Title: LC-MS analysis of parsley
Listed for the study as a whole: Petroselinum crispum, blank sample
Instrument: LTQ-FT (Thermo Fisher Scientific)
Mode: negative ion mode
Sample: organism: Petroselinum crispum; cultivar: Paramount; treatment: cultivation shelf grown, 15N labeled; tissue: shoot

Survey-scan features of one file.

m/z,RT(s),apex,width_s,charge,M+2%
986.443,654,2.1e4,10,-,-
354.800,654,2.1e4,8,-,-
386.800,656,7.5e4,17,-,-
812.563,656,7.0e4,12,1,79
896.524,656,5.6e4,12,-,-
302.838,656,4.4e4,15,-,-
348.844,656,4.4e4,15,-,-
898.522,656,3.5e4,12,-,-
982.485,656,2.9e4,10,-,-
880.550,656,2.9e4,12,-,-
628.666,656,2.8e4,10,-,-
388.798,656,2.7e4,15,-,-
796.589,656,2.5e4,10,-,-
798.587,656,2.5e4,8,-,-
966.511,656,2.1e4,10,-,-
470.761,658,8.6e4,17,-,-
556.721,658,6.8e4,17,-,-
622.710,658,4.3e4,17,-,-
980.487,658,3.8e4,12,-,-
790.633,658,3.5e4,17,-,-
472.759,658,2.9e4,17,-,-
876.592,658,2.7e4,10,-,-
690.977,658,2.6e4,19,-,-
624.708,658,2.4e4,17,-,-
1064.449,658,2.4e4,12,-,-
722.644,660,1.1e5,17,1,63
806.606,660,8.3e4,13,1,80
974.529,660,7.3e4,13,-,-
890.567,660,6.9e4,13,-,-
892.566,660,5.9e4,10,-,-
976.528,660,5.6e4,13,-,-
1060.490,660,4.6e4,13,-,-
1058.491,660,4.4e4,13,-,-
1144.452,660,4.1e4,11,-,-
1142.454,660,3.8e4,11,-,-
874.594,660,3.5e4,13,-,-
958.555,660,2.9e4,15,-,-
774.660,660,2.8e4,20,-,-
690.696,660,2.7e4,13,-,-
1146.451,660,2.6e4,8,-,-
942.581,660,2.5e4,8,-,-
708.668,660,2.4e4,21,-,-
792.630,660,2.4e4,8,-,-
1044.517,660,2.3e4,22,-,-
1026.545,660,2.3e4,33,-,-
606.736,660,2.2e4,19,-,-
960.553,660,2.2e4,10,-,-
1110.504,660,2.1e4,12,-,-
770.699,662,3.2e4,16,-,-
1042.519,662,2.5e4,19,-,-
762.649,662,2.2e4,29,-,-
666.721,662,2.1e4,14,-,-
1054.533,664,9.6e4,14,-,-
616.753,664,8.8e4,16,-,-
784.676,664,8.8e4,16,1,49
700.715,664,8.2e4,16,-,-
1222.456,664,4.8e4,14,-,-
936.624,664,4.5e4,16,-,-
448.831,664,4.3e4,18,-,-
804.646,664,4.2e4,16,-,-
1136.497,664,3.8e4,14,-,-
298.880,664,3.6e4,18,-,-
1122.522,664,3.3e4,13,-,-
686.738,664,3.2e4,14,-,-
364.869,664,2.7e4,18,-,-
793.663,664,2.6e4,13,1,-
709.699,664,2.1e4,11,-,-
532.792,666,7.3e4,16,-,-
382.842,666,7.2e4,18,-,-
952.599,666,6.3e4,14,-,-
618.751,666,5.1e4,15,-,-
954.597,666,5.1e4,13,-,-
888.607,666,4.7e4,14,-,-
759.668,666,4.1e4,13,1,-
333.059,666,3.9e4,11,-,-
1022.585,666,3.5e4,13,-,-
877.623,666,3.2e4,9,-,-
668.903,666,3.2e4,9,-,-
1020.586,666,3.2e4,16,-,-
972.570,666,3.1e4,13,-,-
1104.548,666,3.0e4,13,-,-
1220.458,666,2.9e4,13,-,-
752.864,666,2.8e4,10,-,-
614.170,666,2.5e4,19,-,-
836.827,666,2.4e4,9,-,-
834.643,666,2.1e4,9,-,-
1107.676,666,2.1e4,15,-,-
1106.547,666,2.1e4,13,-,-
868.637,669,8.5e4,15,1,76
594.868,669,8.5e4,8,-,-
884.707,669,7.7e4,10,-,-
684.740,669,6.9e4,16,-,-
600.780,669,6.8e4,16,-,-
510.906,669,6.8e4,10,-,-
852.664,669,6.6e4,14,-,-
1036.561,669,5.7e4,14,1,70
800.746,669,5.6e4,11,-,-
516.818,669,5.0e4,16,-,-
1138.495,669,4.6e4,13,-,-
212.920,669,4.4e4,31,-,-
